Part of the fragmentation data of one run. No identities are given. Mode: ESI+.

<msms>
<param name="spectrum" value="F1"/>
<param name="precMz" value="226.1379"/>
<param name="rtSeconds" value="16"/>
<productMz>125.044 209.110 154.051 181.113 84.049 70.030 153.042 98.029 210.114 226.139 112.047 127.060 136.086 138.103</productMz>
<rel>1.00 0.96 0.53 0.25 0.16 0.15 0.11 0.08 0.08 0.07 0.06 0.06 0.06 0.05</rel>
</msms>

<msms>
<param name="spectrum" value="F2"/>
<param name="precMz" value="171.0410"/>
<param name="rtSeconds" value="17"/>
<productMz>134.034 152.047 135.038 124.049 106.036 171.041 96.050 153.050 81.024 123.038 80.018 77.005</productMz>
<rel>1.00 0.19 0.17 0.08 0.08 0.07 0.04 0.04 0.03 0.03 0.02 0.02</rel>
</msms>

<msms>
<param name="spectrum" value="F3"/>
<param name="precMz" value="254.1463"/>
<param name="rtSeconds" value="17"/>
<productMz>195.093 167.096 125.044 98.029 194.109 254.145 196.097 168.099 70.030 197.109 122.068 169.111 166.112</productMz>
<rel>1.00 0.34 0.21 0.12 0.10 0.09 0.08 0.05 0.03 0.03 0.03 0.02 0.02</rel>
</msms>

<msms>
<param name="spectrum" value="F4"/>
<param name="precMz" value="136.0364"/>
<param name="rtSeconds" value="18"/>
<productMz>119.008 136.037 91.992 109.023 120.009 94.008 64.977 91.023 76.978</productMz>
<rel>1.00 0.44 0.20 0.09 0.08 0.06 0.05 0.04 0.03</rel>
</msms>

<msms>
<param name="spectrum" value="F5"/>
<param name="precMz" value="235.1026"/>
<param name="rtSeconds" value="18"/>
<productMz>110.043 146.035 235.101 164.962 162.080 130.976 217.093 111.999 128.024 93.014 207.104 148.985 112.964 83.026</productMz>
<rel>1.00 0.79 0.55 0.37 0.29 0.25 0.18 0.15 0.15 0.14 0.13 0.11 0.10 0.10</rel>
</msms>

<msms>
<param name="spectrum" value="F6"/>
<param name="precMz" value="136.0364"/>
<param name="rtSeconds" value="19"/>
<productMz>119.008 136.036 91.993 109.022 120.010 82.009 94.009 66.995 92.993</productMz>
<rel>1.00 0.67 0.24 0.07 0.05 0.04 0.03 0.03 0.02</rel>
</msms>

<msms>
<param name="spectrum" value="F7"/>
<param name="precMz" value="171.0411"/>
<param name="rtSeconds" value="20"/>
<productMz>134.034 152.047 135.038 124.049 106.036 123.040 94.033 153.050 96.050 80.016 171.042 81.025 79.020</productMz>
<rel>1.00 0.17 0.16 0.07 0.06 0.04 0.03 0.03 0.03 0.03 0.03 0.02 0.02</rel>
</msms>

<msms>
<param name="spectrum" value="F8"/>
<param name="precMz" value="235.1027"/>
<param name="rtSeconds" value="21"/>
<productMz>110.043 235.103 162.080 146.035 207.106 82.020 166.038 217.092 93.014 70.031 83.027 111.045 154.050 149.048</productMz>
<rel>1.00 0.45 0.15 0.10 0.08 0.08 0.07 0.07 0.06 0.05 0.05 0.04 0.04 0.03</rel>
</msms>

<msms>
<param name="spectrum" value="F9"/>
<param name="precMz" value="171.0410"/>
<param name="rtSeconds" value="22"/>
<productMz>134.035 70.030 146.036 152.045 130.038 171.042 128.023 135.039 106.036 96.051 81.023 95.018 98.029 169.058</productMz>
<rel>1.00 0.41 0.21 0.20 0.16 0.15 0.14 0.13 0.13 0.11 0.10 0.09 0.08 0.06</rel>
</msms>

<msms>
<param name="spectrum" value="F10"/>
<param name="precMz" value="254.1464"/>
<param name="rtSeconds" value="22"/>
<productMz>195.093 167.096 125.044 194.109 98.030 254.145 196.095 168.099 70.030 166.111 122.069 154.048</productMz>
<rel>1.00 0.40 0.21 0.14 0.14 0.10 0.07 0.04 0.04 0.03 0.03 0.02</rel>
</msms>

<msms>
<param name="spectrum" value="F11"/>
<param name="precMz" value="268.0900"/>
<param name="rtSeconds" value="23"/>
<productMz>136.036 130.975 148.988 167.000 176.985 137.039 112.963 119.007 194.998 98.945 211.125</productMz>
<rel>1.00 0.26 0.25 0.10 0.09 0.05 0.04 0.03 0.03 0.03 0.02</rel>
</msms>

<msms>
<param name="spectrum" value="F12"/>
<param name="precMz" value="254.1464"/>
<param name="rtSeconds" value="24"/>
<productMz>195.093 167.096 125.044 194.109 98.029 254.145 196.097 122.069 166.111 168.099 70.030 154.051</productMz>
<rel>1.00 0.46 0.25 0.17 0.15 0.11 0.08 0.05 0.05 0.04 0.04 0.03</rel>
</msms>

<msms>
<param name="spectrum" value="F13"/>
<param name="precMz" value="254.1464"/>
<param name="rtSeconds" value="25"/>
<productMz>195.093 167.096 125.044 98.030 194.109 254.146 196.097 122.069 168.098 70.030 166.111 154.049</productMz>
<rel>1.00 0.37 0.23 0.11 0.10 0.08 0.08 0.04 0.03 0.03 0.03 0.02</rel>
</msms>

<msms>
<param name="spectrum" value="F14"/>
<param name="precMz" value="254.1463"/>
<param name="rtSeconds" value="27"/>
<productMz>195.093 167.096 125.044 98.030 196.097 254.146 194.109 70.030 122.069 154.049 168.099 166.111</productMz>
<rel>1.00 0.32 0.23 0.11 0.08 0.07 0.06 0.04 0.03 0.03 0.03 0.02</rel>
</msms>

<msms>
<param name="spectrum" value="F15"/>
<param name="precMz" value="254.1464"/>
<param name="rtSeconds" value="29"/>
<productMz>195.093 167.096 125.044 98.030 196.097 254.146 194.109 70.030 197.108 169.112 154.050 168.099 122.068</productMz>
<rel>1.00 0.30 0.21 0.09 0.08 0.08 0.05 0.04 0.04 0.03 0.02 0.02 0.02</rel>
</msms>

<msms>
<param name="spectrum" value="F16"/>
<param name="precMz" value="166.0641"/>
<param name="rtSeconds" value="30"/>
<productMz>120.053 103.024 91.023 93.038 121.056 79.020 77.005 104.028 95.018 105.015 118.038 119.046</productMz>
<rel>1.00 0.94 0.12 0.07 0.06 0.05 0.04 0.04 0.03 0.03 0.03 0.03</rel>
</msms>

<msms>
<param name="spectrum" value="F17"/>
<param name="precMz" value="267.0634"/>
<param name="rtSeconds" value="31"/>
<productMz>130.976 148.988 176.986 167.001 194.998 211.126 120.054 112.963 136.051 183.128 98.945 203.061 166.065 267.062</productMz>
<rel>1.00 0.73 0.32 0.28 0.20 0.20 0.18 0.10 0.10 0.08 0.06 0.05 0.04 0.04</rel>
</msms>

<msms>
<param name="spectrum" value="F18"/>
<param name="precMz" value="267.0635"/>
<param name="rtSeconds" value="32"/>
<productMz>130.975 148.988 176.987 167.000 120.053 211.127 194.998 112.962 203.061 98.945 267.061 183.130 107.019 176.032</productMz>
<rel>1.00 0.92 0.40 0.32 0.17 0.17 0.15 0.14 0.11 0.08 0.08 0.06 0.06 0.05</rel>
</msms>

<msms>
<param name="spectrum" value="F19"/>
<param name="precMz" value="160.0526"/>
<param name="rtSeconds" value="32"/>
<productMz>130.039 160.052 115.026 132.055 143.048 117.029 92.989 131.043 130.975 112.000 82.947 158.039 83.984 105.039</productMz>
<rel>1.00 0.36 0.30 0.30 0.24 0.17 0.13 0.12 0.07 0.06 0.05 0.05 0.05 0.05</rel>
</msms>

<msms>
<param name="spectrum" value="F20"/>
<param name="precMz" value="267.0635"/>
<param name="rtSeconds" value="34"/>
<productMz>130.975 148.988 167.000 176.985 211.127 194.997 112.961 120.052 183.129 267.062 98.945 118.974 110.043 203.058</productMz>
<rel>1.00 0.89 0.45 0.31 0.19 0.18 0.13 0.11 0.09 0.07 0.06 0.06 0.06 0.04</rel>
</msms>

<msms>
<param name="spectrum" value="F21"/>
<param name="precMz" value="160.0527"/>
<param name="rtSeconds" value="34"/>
<productMz>130.039 160.053 143.048 132.055 115.026 117.029 131.043 92.989 142.041 111.999 82.947 83.983 130.976 118.037</productMz>
<rel>1.00 0.34 0.32 0.26 0.21 0.16 0.11 0.10 0.09 0.09 0.04 0.04 0.04 0.04</rel>
</msms>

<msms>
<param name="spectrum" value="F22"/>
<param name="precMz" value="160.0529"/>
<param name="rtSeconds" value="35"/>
<productMz>130.039 160.054 143.048 115.026 132.055 117.029 92.989 131.045 130.976 148.990 82.947 142.042 83.983 158.034</productMz>
<rel>1.00 0.34 0.26 0.23 0.19 0.13 0.12 0.12 0.06 0.05 0.04 0.04 0.04 0.03</rel>
</msms>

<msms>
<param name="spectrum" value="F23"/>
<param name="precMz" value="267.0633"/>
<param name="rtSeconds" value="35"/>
<productMz>130.975 148.988 176.985 167.001 211.126 183.128 195.000 112.963 100.963 98.030 110.043 203.059 84.927 118.980</productMz>
<rel>1.00 0.62 0.42 0.26 0.21 0.21 0.12 0.08 0.07 0.05 0.05 0.05 0.04 0.04</rel>
</msms>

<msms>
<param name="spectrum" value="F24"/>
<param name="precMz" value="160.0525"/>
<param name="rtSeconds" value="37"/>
<productMz>130.039 160.053 92.989 143.048 117.029 115.025 132.055 131.045 82.948 112.002 98.945 83.981 130.976 121.006</productMz>
<rel>1.00 0.43 0.26 0.24 0.23 0.17 0.15 0.07 0.06 0.05 0.05 0.05 0.05 0.04</rel>
</msms>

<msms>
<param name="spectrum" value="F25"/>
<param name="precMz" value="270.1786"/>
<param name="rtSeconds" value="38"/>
<productMz>130.975 148.988 211.126 183.128 167.001 176.986 98.029 112.963 194.999 212.129 141.077 270.176 113.079 138.105</productMz>
<rel>1.00 0.80 0.64 0.58 0.38 0.25 0.20 0.16 0.16 0.13 0.13 0.11 0.11 0.10</rel>
</msms>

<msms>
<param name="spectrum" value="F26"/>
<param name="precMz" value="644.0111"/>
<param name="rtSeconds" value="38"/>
<productMz>644.010 234.093 460.197 328.140 622.025</productMz>
<rel>1.00 0.11 0.07 0.07 0.04</rel>
</msms>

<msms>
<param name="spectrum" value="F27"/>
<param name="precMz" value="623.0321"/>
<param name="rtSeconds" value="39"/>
<productMz>540.004 623.031 477.986 558.015 393.964 475.989 455.982 415.967 413.972 331.943 541.007 351.951 457.978 289.931</productMz>
<rel>1.00 0.87 0.38 0.33 0.23 0.21 0.18 0.13 0.13 0.12 0.10 0.07 0.06 0.05</rel>
</msms>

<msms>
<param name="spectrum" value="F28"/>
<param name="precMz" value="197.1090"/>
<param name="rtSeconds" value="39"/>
<productMz>154.050 124.086 98.030 169.112 197.109 70.031 141.114 72.047 155.056 100.044 111.999 130.975 113.042 153.042</productMz>
<rel>1.00 0.53 0.38 0.36 0.34 0.29 0.16 0.12 0.12 0.08 0.07 0.07 0.06 0.06</rel>
</msms>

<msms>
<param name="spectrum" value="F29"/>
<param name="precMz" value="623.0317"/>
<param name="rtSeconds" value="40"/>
<productMz>540.003 623.031 477.985 558.015 475.989 393.962 455.982 415.966 413.970 331.945 541.008 351.950 289.932 457.979</productMz>
<rel>1.00 0.94 0.38 0.32 0.21 0.20 0.19 0.15 0.13 0.10 0.10 0.07 0.06 0.06</rel>
</msms>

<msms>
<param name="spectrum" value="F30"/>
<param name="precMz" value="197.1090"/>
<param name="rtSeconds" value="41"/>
<productMz>154.050 70.030 169.111 98.029 124.085 197.110 153.042 180.080 72.046 141.113 149.084 100.046 155.060 91.023</productMz>
<rel>1.00 0.55 0.37 0.37 0.34 0.29 0.20 0.11 0.10 0.09 0.07 0.05 0.05 0.05</rel>
</msms>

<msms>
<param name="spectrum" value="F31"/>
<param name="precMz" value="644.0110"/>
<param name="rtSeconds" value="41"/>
<productMz>644.010 227.085 152.036 129.075 460.197 622.029 70.029 442.182</productMz>
<rel>1.00 0.12 0.11 0.09 0.08 0.07 0.06 0.05</rel>
</msms>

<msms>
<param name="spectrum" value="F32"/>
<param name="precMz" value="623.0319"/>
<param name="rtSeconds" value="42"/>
<productMz>540.003 623.031 477.984 558.015 393.963 455.982 475.989 415.966 331.944 413.971 541.006 351.951 289.931 457.977</productMz>
<rel>1.00 0.93 0.37 0.32 0.21 0.20 0.20 0.15 0.14 0.12 0.10 0.07 0.06 0.06</rel>
</msms>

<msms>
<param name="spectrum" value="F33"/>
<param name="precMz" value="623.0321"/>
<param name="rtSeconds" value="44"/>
<productMz>540.004 623.032 477.985 558.015 393.963 475.989 455.982 413.971 415.966 331.943 351.951 541.005 289.930 457.978</productMz>
<rel>1.00 0.95 0.39 0.30 0.20 0.19 0.17 0.13 0.12 0.11 0.10 0.09 0.07 0.06</rel>
</msms>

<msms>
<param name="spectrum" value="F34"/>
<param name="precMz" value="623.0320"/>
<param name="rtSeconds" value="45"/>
<productMz>540.004 623.031 477.986 558.015 393.963 475.989 455.983 413.971 331.944 415.966 541.007 351.950 289.930 457.976</productMz>
<rel>1.00 0.92 0.35 0.30 0.21 0.20 0.19 0.13 0.12 0.11 0.10 0.07 0.07 0.06</rel>
</msms>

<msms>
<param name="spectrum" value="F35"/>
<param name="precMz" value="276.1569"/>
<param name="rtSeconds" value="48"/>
<productMz>175.065 120.053 91.023 259.129 186.108 130.037 231.130 112.047 147.067 136.051 84.048 276.158 121.056 168.068</productMz>
<rel>1.00 0.73 0.72 0.57 0.43 0.24 0.20 0.19 0.17 0.17 0.14 0.13 0.13 0.13</rel>
</msms>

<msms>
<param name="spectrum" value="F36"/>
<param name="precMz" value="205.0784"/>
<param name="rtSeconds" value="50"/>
<productMz>118.037 146.036 143.048 144.056 132.055 142.040 115.026 170.038 130.039 188.049 159.068 117.031 91.023 119.041</productMz>
<rel>1.00 0.84 0.44 0.40 0.28 0.21 0.21 0.18 0.16 0.13 0.13 0.13 0.10 0.04</rel>
</msms>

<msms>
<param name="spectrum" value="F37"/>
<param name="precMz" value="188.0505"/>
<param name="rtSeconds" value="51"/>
<productMz>118.037 143.048 115.026 142.040 146.036 91.023 144.055 117.030 170.038 116.033 119.042 155.035 127.028 130.038</productMz>
<rel>1.00 0.75 0.37 0.30 0.29 0.26 0.25 0.20 0.09 0.08 0.04 0.03 0.03 0.03</rel>
</msms>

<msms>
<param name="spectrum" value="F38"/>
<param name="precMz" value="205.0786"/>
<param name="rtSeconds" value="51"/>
<productMz>118.037 146.035 143.048 144.056 132.055 142.040 170.038 115.026 130.039 117.030 159.068 188.050 91.023 119.041</productMz>
<rel>1.00 0.93 0.46 0.40 0.31 0.24 0.20 0.18 0.18 0.16 0.13 0.13 0.10 0.04</rel>
</msms>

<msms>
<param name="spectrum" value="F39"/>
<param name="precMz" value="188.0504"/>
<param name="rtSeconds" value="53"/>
<productMz>118.037 143.048 115.026 146.036 142.040 91.023 117.031 144.056 170.038 116.031 119.040 155.037 130.039 103.025</productMz>
<rel>1.00 0.90 0.40 0.30 0.28 0.22 0.20 0.20 0.11 0.10 0.07 0.03 0.03 0.03</rel>
</msms>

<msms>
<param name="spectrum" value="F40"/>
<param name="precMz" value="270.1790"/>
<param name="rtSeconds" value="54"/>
<productMz>211.126 183.128 130.975 148.988 98.029 167.001 270.179 176.986 166.100 138.102 194.998 113.078 112.962 184.133</productMz>
<rel>1.00 0.79 0.58 0.45 0.30 0.29 0.20 0.18 0.14 0.13 0.12 0.11 0.10 0.10</rel>
</msms>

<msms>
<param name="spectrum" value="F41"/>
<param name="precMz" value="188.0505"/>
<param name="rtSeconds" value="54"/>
<productMz>118.037 143.048 115.026 146.036 91.023 144.054 142.040 117.032 116.031 170.039 130.039 119.040 111.999 155.036</productMz>
<rel>1.00 0.69 0.45 0.29 0.25 0.23 0.22 0.17 0.12 0.10 0.07 0.06 0.06 0.04</rel>
</msms>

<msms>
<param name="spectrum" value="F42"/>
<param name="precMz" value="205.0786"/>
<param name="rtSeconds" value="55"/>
<productMz>118.037 146.036 143.048 144.056 132.054 115.026 142.040 170.039 130.039 159.069 117.031 188.050 91.022 119.041</productMz>
<rel>1.00 0.91 0.39 0.38 0.23 0.22 0.21 0.16 0.14 0.14 0.14 0.11 0.08 0.06</rel>
</msms>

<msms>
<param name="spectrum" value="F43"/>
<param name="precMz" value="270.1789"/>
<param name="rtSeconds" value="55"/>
<productMz>211.126 130.976 183.128 148.988 98.029 176.985 166.101 270.179 167.001 212.131 141.078 138.102 194.998 253.151</productMz>
<rel>1.00 0.71 0.64 0.42 0.26 0.18 0.18 0.18 0.16 0.15 0.12 0.12 0.07 0.07</rel>
</msms>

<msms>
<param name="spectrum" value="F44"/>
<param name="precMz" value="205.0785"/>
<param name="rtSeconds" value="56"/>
<productMz>118.037 146.036 143.048 144.056 132.055 142.040 170.038 115.026 130.039 117.030 159.068 188.051 91.022 119.041</productMz>
<rel>1.00 0.74 0.45 0.38 0.26 0.20 0.19 0.18 0.17 0.13 0.11 0.09 0.07 0.06</rel>
</msms>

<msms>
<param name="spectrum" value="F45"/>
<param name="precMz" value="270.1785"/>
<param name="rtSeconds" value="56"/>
<productMz>211.126 183.128 130.976 98.030 148.989 270.179 176.986 141.077 167.000 166.101 138.102 212.131 194.997 184.132</productMz>
<rel>1.00 0.68 0.34 0.28 0.27 0.21 0.14 0.13 0.12 0.11 0.11 0.10 0.09 0.08</rel>
</msms>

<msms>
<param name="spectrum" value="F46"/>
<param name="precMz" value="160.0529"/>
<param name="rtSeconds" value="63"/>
<productMz>130.040 92.989 117.028 160.054 83.983 115.026 132.054 143.047 112.000 130.976 112.962 82.947 131.043 148.988</productMz>
<rel>1.00 0.48 0.23 0.18 0.17 0.16 0.14 0.13 0.12 0.11 0.11 0.10 0.08 0.06</rel>
</msms>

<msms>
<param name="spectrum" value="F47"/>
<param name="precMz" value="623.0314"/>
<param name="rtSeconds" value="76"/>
<productMz>540.003 623.031 477.985 558.015 475.989 393.963 455.982 413.971 415.968 331.943 351.949 541.005 457.977 289.930</productMz>
<rel>1.00 0.85 0.36 0.35 0.21 0.21 0.17 0.14 0.13 0.11 0.09 0.08 0.07 0.06</rel>
</msms>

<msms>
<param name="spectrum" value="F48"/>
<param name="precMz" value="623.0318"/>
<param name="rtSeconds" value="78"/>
<productMz>540.003 623.031 477.985 558.015 475.988 393.963 455.982 415.966 413.970 331.943 541.005 351.951 289.931 457.979</productMz>
<rel>1.00 0.89 0.39 0.32 0.22 0.20 0.19 0.14 0.14 0.13 0.09 0.07 0.07 0.06</rel>
</msms>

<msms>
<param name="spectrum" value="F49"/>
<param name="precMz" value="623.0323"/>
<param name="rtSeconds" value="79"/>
<productMz>540.004 623.031 477.986 558.015 475.989 393.963 455.982 413.970 415.966 331.943 541.008 351.951 289.931 457.977</productMz>
<rel>1.00 0.91 0.37 0.35 0.23 0.22 0.19 0.12 0.12 0.12 0.10 0.09 0.07 0.05</rel>
</msms>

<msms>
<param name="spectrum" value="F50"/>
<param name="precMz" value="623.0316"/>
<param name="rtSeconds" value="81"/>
<productMz>540.003 623.032 477.986 558.014 393.964 475.990 455.982 415.966 413.972 331.943 541.005 351.952 289.931 457.979</productMz>
<rel>1.00 0.91 0.38 0.33 0.22 0.21 0.19 0.14 0.13 0.11 0.09 0.08 0.08 0.05</rel>
</msms>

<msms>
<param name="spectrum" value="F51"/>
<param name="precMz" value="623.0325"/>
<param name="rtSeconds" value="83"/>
<productMz>540.004 623.032 477.984 558.015 393.963 475.989 455.983 413.969 415.966 331.944 351.952 541.005 289.930 457.978</productMz>
<rel>1.00 0.86 0.34 0.29 0.23 0.21 0.20 0.14 0.13 0.10 0.09 0.08 0.06 0.05</rel>
</msms>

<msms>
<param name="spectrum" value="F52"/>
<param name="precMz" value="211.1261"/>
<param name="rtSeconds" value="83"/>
<productMz>211.126 154.051 138.101 70.031 183.128 114.063 98.029 122.997 134.998 116.984 104.984 155.130 110.030 153.040</productMz>
<rel>1.00 0.77 0.68 0.56 0.39 0.27 0.25 0.17 0.13 0.12 0.11 0.11 0.09 0.09</rel>
</msms>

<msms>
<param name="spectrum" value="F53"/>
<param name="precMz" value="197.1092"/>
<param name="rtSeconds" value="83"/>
<productMz>154.050 197.109 70.030 98.029 124.085 169.111 153.042 100.045 141.115 72.046 195.093 166.999 153.113</productMz>
<rel>1.00 0.39 0.36 0.31 0.29 0.22 0.19 0.15 0.13 0.08 0.06 0.04 0.04</rel>
</msms>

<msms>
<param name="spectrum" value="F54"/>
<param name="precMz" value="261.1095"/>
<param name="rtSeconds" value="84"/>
<productMz>107.020 136.051 148.988 130.976 154.049 155.057 261.110 120.054 70.030 197.109 119.022 112.962 166.999 91.022</productMz>
<rel>1.00 0.78 0.64 0.58 0.55 0.38 0.24 0.20 0.19 0.18 0.17 0.16 0.15 0.14</rel>
</msms>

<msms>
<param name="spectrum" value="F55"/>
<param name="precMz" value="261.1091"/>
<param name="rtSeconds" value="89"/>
<productMz>107.020 136.050 154.050 155.058 113.042 120.054 170.047 119.021 98.030 261.109 148.988 70.030 130.976 91.023</productMz>
<rel>1.00 0.97 0.49 0.35 0.25 0.22 0.19 0.19 0.18 0.17 0.16 0.15 0.15 0.10</rel>
</msms>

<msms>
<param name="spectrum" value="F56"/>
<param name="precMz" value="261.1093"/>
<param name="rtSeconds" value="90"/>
<productMz>107.020 136.050 154.050 155.058 113.042 119.021 170.047 98.030 130.976 91.022 70.030 120.054 188.086 148.988</productMz>
<rel>1.00 0.76 0.41 0.27 0.22 0.20 0.16 0.16 0.16 0.15 0.13 0.13 0.11 0.11</rel>
</msms>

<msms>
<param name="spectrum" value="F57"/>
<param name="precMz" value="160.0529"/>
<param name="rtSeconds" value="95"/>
<productMz>130.039 92.989 132.055 160.054 117.030 115.026 131.044 74.975 83.982 130.975 112.963 82.948 142.039 98.990</productMz>
<rel>1.00 0.42 0.31 0.27 0.21 0.21 0.19 0.15 0.15 0.15 0.13 0.13 0.12 0.12</rel>
</msms>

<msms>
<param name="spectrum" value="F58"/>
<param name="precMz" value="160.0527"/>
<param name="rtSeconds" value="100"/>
<productMz>130.039 92.989 160.053 130.977 132.055 143.047 117.030 111.998 115.025 131.044 158.040 118.035 82.946 148.987</productMz>
<rel>1.00 0.46 0.25 0.14 0.14 0.14 0.11 0.10 0.10 0.10 0.08 0.07 0.07 0.06</rel>
</msms>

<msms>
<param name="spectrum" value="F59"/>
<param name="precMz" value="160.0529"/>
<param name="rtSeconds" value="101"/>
<productMz>130.039 92.989 160.053 83.982 112.000 115.025 148.987 143.051 132.054 130.976 121.006 131.043 98.990 82.947</productMz>
<rel>1.00 0.53 0.31 0.26 0.21 0.16 0.13 0.13 0.12 0.12 0.11 0.11 0.10 0.09</rel>
</msms>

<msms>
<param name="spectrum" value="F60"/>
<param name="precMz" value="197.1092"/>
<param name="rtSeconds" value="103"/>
<productMz>154.050 124.085 70.030 197.109 169.111 98.030 153.042 72.045 141.114 100.046 137.045 155.057 111.998 126.052</productMz>
<rel>1.00 0.47 0.40 0.32 0.26 0.23 0.19 0.16 0.14 0.08 0.08 0.06 0.06 0.05</rel>
</msms>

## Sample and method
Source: Staphylococcus sp.
MS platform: impact HD
This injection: setting: human skin isolate; medium: TSB; extract: SPE HLB, 100% MeOH elution; material: culture extract of skin isolate
Study: Human Skin Microbiome Isolates
Tags: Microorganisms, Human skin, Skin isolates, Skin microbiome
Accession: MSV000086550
